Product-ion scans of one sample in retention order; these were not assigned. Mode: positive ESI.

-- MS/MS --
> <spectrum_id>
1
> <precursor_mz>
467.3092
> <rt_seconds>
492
M/Z|Abund
467.308|100

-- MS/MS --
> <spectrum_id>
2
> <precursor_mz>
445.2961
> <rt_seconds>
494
M/Z|Abund
128.954|10
445.292|100

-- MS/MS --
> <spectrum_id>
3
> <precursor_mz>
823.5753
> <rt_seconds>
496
M/Z|Abund
90.975|1
158.963|1
200.950|1
218.920|1
226.952|3
301.209|1
352.901|1
823.576|100

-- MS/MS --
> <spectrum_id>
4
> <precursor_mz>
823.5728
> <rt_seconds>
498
M/Z|Abund
216.919|4
218.920|6
226.950|8
823.574|100

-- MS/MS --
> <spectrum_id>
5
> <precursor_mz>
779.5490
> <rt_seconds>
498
M/Z|Abund
301.208|1
779.550|100

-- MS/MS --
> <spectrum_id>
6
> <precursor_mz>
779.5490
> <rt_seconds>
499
M/Z|Abund
128.953|1
158.963|2
200.951|1
216.921|1
226.951|2
242.950|1
301.210|1
309.272|1
310.928|2
368.886|1
394.893|1
401.302|1
436.878|1
779.550|100

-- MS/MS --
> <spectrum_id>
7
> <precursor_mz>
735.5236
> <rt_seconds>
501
M/Z|Abund
90.978|1
200.951|1
226.951|1
401.297|1
735.524|100

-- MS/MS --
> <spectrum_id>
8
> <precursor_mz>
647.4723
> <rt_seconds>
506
M/Z|Abund
140.068|1
190.922|1
200.950|2
647.471|100

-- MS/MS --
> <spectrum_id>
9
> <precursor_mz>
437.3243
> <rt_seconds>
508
M/Z|Abund
184.890|5
435.306|20
437.325|100

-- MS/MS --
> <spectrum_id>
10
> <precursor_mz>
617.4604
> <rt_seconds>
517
M/Z|Abund
90.975|1
128.952|1
158.965|1
216.924|2
218.915|2
226.952|2
269.937|2
287.950|1
290.927|1
329.957|2
331.957|4
333.950|1
351.963|2
353.955|1
354.940|1
393.975|4
395.962|2
413.980|3
415.975|1
416.969|1
455.989|5
457.986|1
475.992|4
477.988|10
478.989|1
540.006|16
558.014|8
617.460|100

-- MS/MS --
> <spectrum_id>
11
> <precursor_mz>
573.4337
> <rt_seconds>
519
M/Z|Abund
573.433|100

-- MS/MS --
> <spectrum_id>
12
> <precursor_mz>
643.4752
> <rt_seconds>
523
M/Z|Abund
128.948|2
174.951|2
200.949|2
226.948|2
641.452|2
643.475|100

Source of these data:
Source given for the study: Marine Sediment
Mass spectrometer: impact
Extract: 50% methanol
Method: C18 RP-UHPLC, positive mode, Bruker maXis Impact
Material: marine reef sediment
Dataset: SEED Sediment Samples Dec 2018
